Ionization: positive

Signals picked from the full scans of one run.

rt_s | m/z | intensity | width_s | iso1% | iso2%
944 | 525.500 | 1.3e2 | 39 | - | -
944 | 586.512 | 1.1e2 | 6 | - | -
944 | 654.577 | 7.9e1 | 6 | - | -
944 | 674.624 | 7.0e1 | 7 | - | -
944 | 635.594 | 6.4e1 | 6 | - | -
944 | 145.958 | 6.2e1 | 4 | - | -
944 | 528.532 | 5.2e1 | 9 | - | -
944 | 353.283 | 3.8e1 | 12 | - | -
944 | 521.469 | 1.3e2 | 47 | - | -
944 | 556.438 | 1.3e2 | 4 | - | -
944 | 452.394 | 1.1e2 | 6 | - | -
944 | 495.455 | 1.0e2 | 7 | - | -
944 | 497.473 | 9.2e1 | 9 | - | -
944 | 672.600 | 7.7e1 | 7 | - | -
944 | 514.417 | 5.3e1 | 5 | - | -
944 | 597.596 | 4.9e1 | 6 | - | -
944 | 663.452 | 4.5e1 | 3 | - | -
944 | 409.348 | 4.2e1 | 5 | - | -
944 | 660.475 | 4.0e1 | 4 | - | -
945 | 547.474 | 1.1e2 | 4 | - | -
945 | 612.511 | 1.1e2 | 14 | - | -
945 | 650.626 | 9.6e1 | 11 | - | -
945 | 621.586 | 8.3e1 | 12 | - | -
945 | 527.415 | 8.0e1 | 9 | - | -
945 | 599.503 | 7.9e1 | 12 | - | -
945 | 617.553 | 6.9e1 | 4 | - | -
945 | 672.621 | 6.3e1 | 5 | - | -
945 | 631.572 | 5.5e1 | 6 | - | -
945 | 575.389 | 4.8e1 | 3 | - | -
945 | 685.597 | 4.4e1 | 5 | - | -
945 | 715.173 | 3.4e1 | 7 | - | -
945 | 551.517 | 1.3e2 | 8 | - | -
945 | 634.599 | 1.2e2 | 35 | - | -
945 | 533.462 | 1.0e2 | 6 | - | -
945 | 475.380 | 7.7e1 | 11 | - | -
945 | 664.635 | 7.1e1 | 8 | - | -
945 | 658.606 | 6.2e1 | 2 | - | -
945 | 437.359 | 6.1e1 | 2 | - | -
945 | 556.564 | 5.1e1 | 5 | - | -
945 | 663.631 | 4.9e1 | 7 | - | -
946 | 648.614 | 1.2e2 | 33 | - | -
946 | 525.507 | 1.1e2 | 4 | - | -
946 | 636.609 | 1.1e2 | 8 | - | -
946 | 423.343 | 1.0e2 | 28 | - | -
946 | 591.538 | 1.0e2 | 3 | - | -
946 | 619.572 | 8.2e1 | 5 | - | -
946 | 587.518 | 7.5e1 | 5 | - | -
946 | 146.981 | 7.2e1 | 30 | - | -
946 | 555.551 | 7.2e1 | 10 | - | -
946 | 273.162 | 5.5e1 | 4 | - | -
946 | 618.570 | 1.2e2 | 15 | - | -
946 | 582.569 | 1.2e2 | 12 | - | -
946 | 596.584 | 1.0e2 | 3 | - | -
946 | 503.409 | 8.3e1 | 9 | - | -
946 | 885.518 | 6.7e1 | 43 | - | -
946 | 746.530 | 6.3e1 | 21 | - | -
946 | 341.276 | 4.4e1 | 4 | - | -
947 | 186.980 | 9.9e1 | 26 | - | -
947 | 605.553 | 9.3e1 | 14 | - | -
947 | 465.396 | 7.7e1 | 7 | - | -
947 | 626.544 | 7.7e1 | 6 | - | -
947 | 488.396 | 6.5e1 | 5 | - | -
947 | 513.505 | 5.7e1 | 6 | - | -
947 | 367.304 | 5.0e1 | 8 | - | -
947 | 322.287 | 4.4e1 | 12 | - | -
947 | 702.657 | 4.1e1 | 14 | - | -
947 | 327.248 | 3.2e1 | 4 | - | -
947 | 575.511 | 1.2e2 | 24 | - | -
947 | 662.629 | 9.7e1 | 8 | - | -
947 | 621.589 | 7.8e1 | 4 | - | -
947 | 640.552 | 7.7e1 | 9 | - | -
947 | 411.349 | 7.2e1 | 11 | - | -
947 | 489.403 | 6.3e1 | 3 | - | -
947 | 486.380 | 4.9e1 | 6 | - | -
947 | 533.348 | 4.6e1 | 9 | - | -
947 | 651.644 | 4.0e1 | 6 | - | -
948 | 397.209 | 1.2e2 | 6 | - | -
948 | 692.602 | 1.1e2 | 3 | - | -
948 | 490.416 | 9.8e1 | 8 | - | -
948 | 607.563 | 9.7e1 | 10 | - | -
948 | 519.450 | 9.7e1 | 24 | - | -
948 | 610.601 | 9.6e1 | 9 | - | -
948 | 670.577 | 8.7e1 | 9 | - | -
948 | 638.627 | 7.6e1 | 10 | 56 | -
948 | 433.340 | 6.4e1 | 33 | - | -
948 | 499.385 | 6.4e1 | 9 | - | -
948 | 647.612 | 6.0e1 | 5 | - | -
948 | 245.880 | 5.9e1 | 6 | - | -
948 | 712.603 | 5.7e1 | 5 | - | -
948 | 149.023 | 5.4e1 | 47 | - | -
948 | 419.317 | 5.3e1 | 17 | - | -
948 | 583.463 | 4.9e1 | 5 | - | -
948 | 644.468 | 4.8e1 | 4 | - | -
948 | 431.329 | 4.1e1 | 8 | - | -
948 | 428.406 | 3.6e1 | 4 | - | -
948 | 381.312 | 3.2e1 | 4 | - | -
948 | 483.438 | 1.0e2 | 5 | - | -
948 | 517.433 | 8.4e1 | 5 | - | -
948 | 379.292 | 8.3e1 | 6 | - | -
948 | 459.337 | 8.1e1 | 10 | - | -
